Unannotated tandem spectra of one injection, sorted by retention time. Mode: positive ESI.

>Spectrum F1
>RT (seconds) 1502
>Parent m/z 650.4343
Mass             Abundance (%)
=================================
98.982           1
104.114          2
117.045          1
124.994          5
184.071          4
309.288          2
435.278          1
464.313          1
551.345          2
589.397          1
607.428          1
633.371          1
635.440          3
650.434          100
//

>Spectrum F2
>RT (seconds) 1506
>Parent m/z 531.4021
Mass             Abundance (%)
=================================
100.083          12
101.066          99
104.995          79
269.222          15
275.169          15
291.186          22
292.202          15
345.208          63
346.209          23
389.261          100
390.264          55
433.343          13
529.404          16
531.402          33
//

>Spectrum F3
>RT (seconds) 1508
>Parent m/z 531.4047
Mass             Abundance (%)
=================================
101.066          40
102.133          19
103.038          27
103.131          17
104.995          87
106.994          18
107.096          20
119.081          24
120.040          16
345.224          32
389.255          100
389.401          20
390.249          42
431.353          26
//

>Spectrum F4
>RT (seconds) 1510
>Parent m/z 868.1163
Mass             Abundance (%)
=================================
316.311          46
338.213          41
374.382          39
394.234          36
396.801          41
403.242          45
475.270          100
533.324          65
649.421          38
707.437          60
765.500          57
766.502          37
812.576          85
824.529          36
//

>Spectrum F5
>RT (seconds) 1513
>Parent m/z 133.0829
Mass             Abundance (%)
=================================
77.850           24
87.342           100
116.601          52
//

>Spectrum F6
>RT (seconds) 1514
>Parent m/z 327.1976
Mass             Abundance (%)
=================================
133.073          28
258.242          4
280.098          25
280.310          7
281.087          28
283.170          100
284.183          22
285.054          12
291.115          33
292.108          30
292.351          8
//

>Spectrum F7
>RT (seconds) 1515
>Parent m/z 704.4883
Mass             Abundance (%)
=================================
113.085          4
124.995          4
308.366          4
367.287          4
388.195          4
540.524          5
541.524          5
550.353          9
688.448          11
689.459          100
690.455          47
691.456          5
702.518          17
704.482          81
//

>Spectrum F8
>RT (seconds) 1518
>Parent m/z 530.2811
Mass             Abundance (%)
=================================
91.050           11
101.067          5
103.034          12
105.065          9
107.082          5
134.081          5
143.079          5
269.233          5
330.255          4
353.198          6
379.286          5
389.104          7
389.263          100
390.271          28
//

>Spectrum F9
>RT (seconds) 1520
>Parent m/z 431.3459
Mass             Abundance (%)
=================================
123.080          7
149.020          7
238.089          11
303.209          9
313.152          8
317.229          7
331.243          8
333.272          9
387.329          6
398.450          7
412.373          8
413.333          7
429.370          100
431.346          49
//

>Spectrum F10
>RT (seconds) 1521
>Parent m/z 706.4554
Mass             Abundance (%)
=================================
124.995          5
439.180          7
495.252          5
503.294          7
504.303          6
651.445          5
661.434          4
663.448          24
672.418          6
689.458          100
690.449          41
691.482          5
703.562          5
704.475          66
//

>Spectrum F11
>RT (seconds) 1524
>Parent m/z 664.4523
Mass             Abundance (%)
=================================
125.000          21
184.068          12
291.219          9
373.100          8
478.314          10
537.335          45
538.334          14
550.343          13
569.321          20
621.420          28
649.424          66
650.419          21
662.444          10
664.443          100
//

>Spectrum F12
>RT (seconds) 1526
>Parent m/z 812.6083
Mass             Abundance (%)
=================================
98.979           7
104.100          5
124.994          12
184.072          21
185.085          3
330.238          3
338.922          3
384.300          3
385.355          3
698.367          4
707.448          3
758.550          7
784.508          3
812.601          100
//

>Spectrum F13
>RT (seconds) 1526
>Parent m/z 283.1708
Mass             Abundance (%)
=================================
100.009          59
117.053          90
118.067          68
133.090          100
143.056          64
164.013          59
192.077          42
255.059          66
//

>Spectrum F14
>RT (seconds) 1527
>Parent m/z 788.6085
Mass             Abundance (%)
=================================
124.991          7
128.051          3
133.075          4
184.069          6
286.080          3
491.376          3
494.324          4
533.322          3
547.546          3
591.357          3
665.432          3
713.828          3
745.607          3
788.608          100
//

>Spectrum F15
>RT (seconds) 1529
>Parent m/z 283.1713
Mass             Abundance (%)
=================================
89.054           51
117.048          100
133.071          73
135.104          53
165.062          42
204.075          87
269.053          24
//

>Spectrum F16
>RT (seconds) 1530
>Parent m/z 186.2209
Mass             Abundance (%)
=================================
57.013           15
128.143          11
130.160          100
131.163          16
157.134          9
186.225          5
//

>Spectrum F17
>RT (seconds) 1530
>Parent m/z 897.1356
Mass             Abundance (%)
=================================
115.069          45
255.155          42
359.194          100
371.225          43
383.247          41
533.356          53
591.357          57
617.459          39
649.390          71
650.404          75
650.580          44
707.480          64
765.518          48
823.531          77
//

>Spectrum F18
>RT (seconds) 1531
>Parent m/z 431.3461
Mass             Abundance (%)
=================================
108.078          9
109.058          15
119.077          12
121.057          10
133.081          9
137.059          13
291.301          10
334.239          8
362.261          8
403.318          8
413.334          10
415.247          14
429.374          17
431.349          100
//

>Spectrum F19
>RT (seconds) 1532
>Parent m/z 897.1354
Mass             Abundance (%)
=================================
97.055           36
417.247          26
439.782          26
474.256          27
476.306          32
487.321          37
520.173          29
533.325          100
534.290          26
592.332          28
649.395          27
650.423          25
772.570          35
882.563          50
//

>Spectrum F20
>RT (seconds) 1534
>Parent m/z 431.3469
Mass             Abundance (%)
=================================
91.046           8
95.076           8
109.060          10
110.073          8
116.057          7
121.053          10
149.078          7
319.218          9
333.228          9
361.257          11
403.350          20
413.342          12
429.370          31
431.341          100
//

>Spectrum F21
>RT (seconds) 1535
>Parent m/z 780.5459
Mass             Abundance (%)
=================================
109.117          2
111.089          2
164.988          2
337.230          3
597.488          4
627.526          3
639.541          2
641.594          3
645.465          2
656.535          2
677.823          2
721.474          8
722.477          10
780.539          100
//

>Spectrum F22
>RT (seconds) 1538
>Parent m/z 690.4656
Mass             Abundance (%)
=================================
86.088           3
98.980           4
115.072          3
124.994          5
184.067          4
185.136          3
349.243          4
415.252          3
503.294          10
565.352          3
672.477          3
688.477          11
688.760          3
690.462          100
//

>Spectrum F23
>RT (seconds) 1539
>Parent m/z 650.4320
Mass             Abundance (%)
=================================
124.997          11
184.070          5
277.273          3
309.304          3
443.178          2
473.139          3
568.465          2
591.361          3
606.362          2
616.516          3
623.703          2
633.391          3
648.413          5
650.430          100
//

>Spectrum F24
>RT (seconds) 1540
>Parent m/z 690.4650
Mass             Abundance (%)
=================================
98.974           5
104.101          5
109.092          3
124.997          13
305.177          3
313.725          4
447.280          3
503.285          5
547.449          3
565.340          3
568.468          3
652.429          3
688.514          10
690.466          100
//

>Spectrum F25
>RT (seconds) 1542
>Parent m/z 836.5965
Mass             Abundance (%)
=================================
97.056           53
101.049          55
117.088          53
291.218          100
296.196          66
342.743          52
432.784          55
470.330          92
528.389          57
587.398          49
707.431          55
759.506          69
819.591          84
820.802          72
//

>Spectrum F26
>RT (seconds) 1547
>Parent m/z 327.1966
Mass             Abundance (%)
=================================
89.059           13
89.882           12
101.076          7
107.047          15
110.081          10
133.080          11
138.063          7
263.068          6
266.268          9
282.171          9
283.174          100
291.306          7
297.163          6
310.064          10
//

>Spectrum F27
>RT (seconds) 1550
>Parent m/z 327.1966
Mass             Abundance (%)
=================================
90.890           7
111.977          5
113.142          8
116.128          7
133.085          16
279.298          4
281.331          8
282.881          7
283.172          100
284.170          23
295.119          13
//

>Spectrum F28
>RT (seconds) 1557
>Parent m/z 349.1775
Mass             Abundance (%)
=================================
79.585           10
217.624          2
231.433          2
347.533          3
349.179          100
//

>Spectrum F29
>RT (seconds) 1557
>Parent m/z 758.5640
Mass             Abundance (%)
=================================
86.089           2
104.090          3
124.994          9
184.083          1
283.028          2
328.194          2
429.073          1
452.530          1
591.849          2
643.915          2
674.437          2
743.490          2
756.545          3
758.563          100
//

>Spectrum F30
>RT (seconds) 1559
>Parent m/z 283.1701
Mass             Abundance (%)
=================================
45.152           64
91.047           100
118.620          21
257.108          91
269.070          48
//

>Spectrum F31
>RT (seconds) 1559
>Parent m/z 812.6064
Mass             Abundance (%)
=================================
81.102           21
124.989          42
415.250          31
419.934          46
474.881          33
586.583          21
629.552          21
643.753          40
644.149          21
703.493          22
782.564          23
795.519          29
809.254          43
812.612          100
//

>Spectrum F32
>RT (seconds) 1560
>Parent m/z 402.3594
Mass             Abundance (%)
=================================
105.067          30
112.082          22
116.986          10
118.144          15
241.177          14
281.245          26
294.243          21
365.301          35
367.072          16
367.324          41
385.358          100
386.351          23
391.981          12
399.411          14
//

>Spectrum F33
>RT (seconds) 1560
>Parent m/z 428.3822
Mass             Abundance (%)
=================================
91.049           1
93.063           1
95.081           1
105.072          1
107.081          4
109.098          2
119.081          3
135.079          1
289.224          1
303.218          1
369.340          1
410.371          1
411.363          1
428.381          100
//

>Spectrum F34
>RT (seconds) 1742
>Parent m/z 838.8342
Mass             Abundance (%)
=================================
294.935          13
362.923          9
430.909          100
431.911          27
432.904          5
566.878          6
//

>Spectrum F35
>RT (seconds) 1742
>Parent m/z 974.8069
Mass             Abundance (%)
=================================
158.966          7
294.933          8
362.930          5
430.909          100
431.912          27
432.916          7
566.880          4
702.860          10
//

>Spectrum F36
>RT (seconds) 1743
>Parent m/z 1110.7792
Mass             Abundance (%)
=================================
158.963          14
294.935          11
362.919          10
430.908          100
431.910          10
432.912          3
566.884          31
634.868          7
702.857          29
703.877          3
838.833          50
839.836          7
974.811          4
//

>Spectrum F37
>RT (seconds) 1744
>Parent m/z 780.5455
Mass             Abundance (%)
=================================
91.047           2
95.085           2
121.098          2
125.001          2
146.981          5
443.236          2
510.852          8
597.486          4
674.881          2
719.498          2
721.483          8
722.474          4
763.144          3
780.539          100
//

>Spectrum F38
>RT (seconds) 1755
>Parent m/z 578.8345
Mass             Abundance (%)
=================================
266.849          3
301.136          100
302.134          24
303.139          12
363.197          4
419.857          4
430.109          3
442.128          4
466.683          4
495.695          4
508.880          3
510.823          4
528.850          4
547.865          3
//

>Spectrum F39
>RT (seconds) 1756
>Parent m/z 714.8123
Mass             Abundance (%)
=================================
86.968           15
158.961          15
279.307          16
301.134          27
374.866          25
398.870          15
430.898          31
442.867          38
443.888          19
576.832          47
577.879          16
578.845          100
580.846          48
670.241          15
//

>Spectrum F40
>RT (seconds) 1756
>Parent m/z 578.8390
Mass             Abundance (%)
=================================
294.932          5
301.131          100
302.136          18
304.177          5
306.885          6
338.910          4
400.813          4
437.871          5
442.862          13
442.996          4
502.863          4
515.846          5
533.876          4
551.352          5
//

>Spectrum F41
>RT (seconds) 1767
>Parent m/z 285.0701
Mass             Abundance (%)
=================================
91.040           61
99.001           90
116.046          79
118.064          67
127.012          75
131.060          85
139.022          70
145.086          72
162.056          93
165.060          70
216.913          59
257.065          100
258.076          79
283.204          54
//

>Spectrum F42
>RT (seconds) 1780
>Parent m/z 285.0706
Mass             Abundance (%)
=================================
91.046           3
104.963          3
118.064          6
123.070          3
125.003          3
127.007          3
131.053          4
139.007          4
179.029          3
257.082          3
259.082          4
263.862          4
282.894          3
285.074          100
//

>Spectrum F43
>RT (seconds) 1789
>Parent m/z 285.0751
Mass             Abundance (%)
=================================
104.043          4
115.943          2
116.150          2
117.048          3
118.055          3
119.083          3
122.991          2
125.923          2
144.064          4
154.031          6
180.090          3
257.077          2
272.915          3
285.076          100
//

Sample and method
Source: Homo sapiens
Instrument: micrOTOF-Q II
Method: reverse phase C18, ESI positive, micrOTOF-Q II
Material: blood
Clinical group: COVID-19 (SARS-CoV-2), hospitalized
Extract: acetonitrile-methanol (1:1)
Dataset: Randomized clinical trial for the treatment of moderate to severe cases of the disease caused by the new coronavirus-2019 with chloroquine and placebo versus chloroquine and colchicine
MassIVE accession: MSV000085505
